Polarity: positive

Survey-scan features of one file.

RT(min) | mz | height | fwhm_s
40.84 | 447.251 | 1.0e4 | 15
40.87 | 470.357 | 2.7e4 | 97
40.87 | 188.019 | 2.3e4 | 31
40.87 | 223.496 | 1.5e4 | 34
40.87 | 1319.766 | 1.4e4 | 55
40.87 | 762.528 | 1.1e4 | 19
40.87 | 686.453 | 9.7e3 | 34
40.90 | 339.345 | 3.1e4 | 40
40.90 | 1118.764 | 1.6e4 | 60
40.90 | 731.462 | 1.2e4 | 21
40.90 | 117.591 | 1.0e4 | 13
40.90 | 685.507 | 8.8e3 | 15
40.93 | 599.409 | 3.7e4 | 10
40.93 | 266.232 | 3.2e4 | 21
40.93 | 309.997 | 2.0e4 | 19
40.93 | 714.507 | 1.1e4 | 105
40.97 | 540.622 | 9.8e3 | 23
40.97 | 341.250 | 9.7e3 | 51
41.00 | 1104.707 | 1.3e4 | 72
41.00 | 545.944 | 1.2e4 | 23
41.03 | 189.018 | 1.5e4 | 66
41.03 | 338.334 | 1.3e4 | 138
41.06 | 640.287 | 1.1e4 | 33
41.09 | 382.029 | 3.5e4 | 60
41.09 | 188.019 | 2.6e4 | 44
41.09 | 308.000 | 2.5e4 | 10
41.09 | 253.086 | 2.5e4 | 27
41.09 | 117.589 | 1.2e4 | 36
41.13 | 833.500 | 2.4e4 | 48
41.13 | 377.046 | 1.1e4 | 61
41.13 | 702.473 | 9.7e3 | 49
41.16 | 284.331 | 1.5e4 | 10
41.16 | 810.938 | 1.2e4 | 22
41.19 | 833.540 | 1.0e4 | 21
41.22 | 700.500 | 9.8e3 | 11
41.29 | 541.281 | 3.4e4 | 99
41.29 | 309.997 | 2.1e4 | 58
41.29 | 454.287 | 1.9e4 | 11
41.29 | 249.206 | 1.5e4 | 33
41.29 | 454.279 | 1.5e4 | 10
41.29 | 596.475 | 1.1e4 | 11
41.29 | 559.865 | 9.9e3 | 15
41.32 | 376.021 | 1.5e4 | 33
41.32 | 673.479 | 1.2e4 | 32
41.35 | 308.000 | 2.9e4 | 11
41.35 | 818.915 | 2.1e4 | 37
41.35 | 378.018 | 1.3e4 | 73
41.35 | 849.550 | 1.3e4 | 56
41.38 | 253.086 | 2.1e4 | 17
41.38 | 304.641 | 2.0e4 | 44
41.41 | 381.035 | 3.8e4 | 11
41.41 | 778.558 | 2.6e4 | 107
41.41 | 811.902 | 1.0e4 | 13
41.44 | 778.524 | 4.9e4 | 94
41.44 | 712.488 | 1.6e4 | 19
41.44 | 389.259 | 1.3e4 | 69
41.44 | 710.470 | 1.2e4 | 79
41.44 | 223.492 | 8.6e3 | 24
41.47 | 746.505 | 1.8e4 | 11
41.47 | 932.631 | 1.4e4 | 19
41.47 | 688.491 | 1.2e4 | 45
41.47 | 304.646 | 1.1e4 | 34
41.50 | 852.562 | 1.7e4 | 17
41.50 | 376.022 | 1.4e4 | 26
41.53 | 339.345 | 2.6e4 | 31
41.53 | 1119.652 | 2.1e4 | 417
41.53 | 724.509 | 1.0e4 | 15
41.53 | 1118.794 | 9.7e3 | 85
41.56 | 779.503 | 2.6e4 | 102
41.56 | 253.086 | 2.6e4 | 8
41.56 | 188.019 | 2.4e4 | 20
41.60 | 780.545 | 4.2e4 | 123
41.60 | 762.528 | 1.2e4 | 37
41.60 | 694.452 | 1.2e4 | 15
41.60 | 559.364 | 1.1e4 | 117
41.63 | 709.467 | 2.8e4 | 48
41.63 | 610.296 | 1.4e4 | 46
41.63 | 726.493 | 1.3e4 | 37
41.66 | 686.454 | 1.1e4 | 28
41.66 | 545.944 | 1.0e4 | 15
41.66 | 782.571 | 8.7e3 | 13
41.69 | 551.351 | 4.2e4 | 41
41.69 | 672.468 | 1.6e4 | 69
41.69 | 189.018 | 1.5e4 | 20
41.69 | 726.539 | 9.7e3 | 45
41.72 | 308.000 | 2.9e4 | 33
41.72 | 714.506 | 1.2e4 | 13
41.72 | 836.522 | 9.8e3 | 35
41.72 | 781.548 | 9.8e3 | 24
41.75 | 253.086 | 2.3e4 | 37
41.75 | 726.376 | 1.8e4 | 9
41.75 | 345.282 | 1.7e4 | 50
41.75 | 833.500 | 1.7e4 | 11
41.75 | 389.263 | 1.3e4 | 96
41.78 | 311.995 | 1.0e4 | 22
41.78 | 610.211 | 9.4e3 | 100
41.81 | 188.019 | 2.4e4 | 20
41.81 | 358.368 | 1.5e4 | 9
41.81 | 223.499 | 1.4e4 | 43
41.84 | 496.350 | 1.2e4 | 18
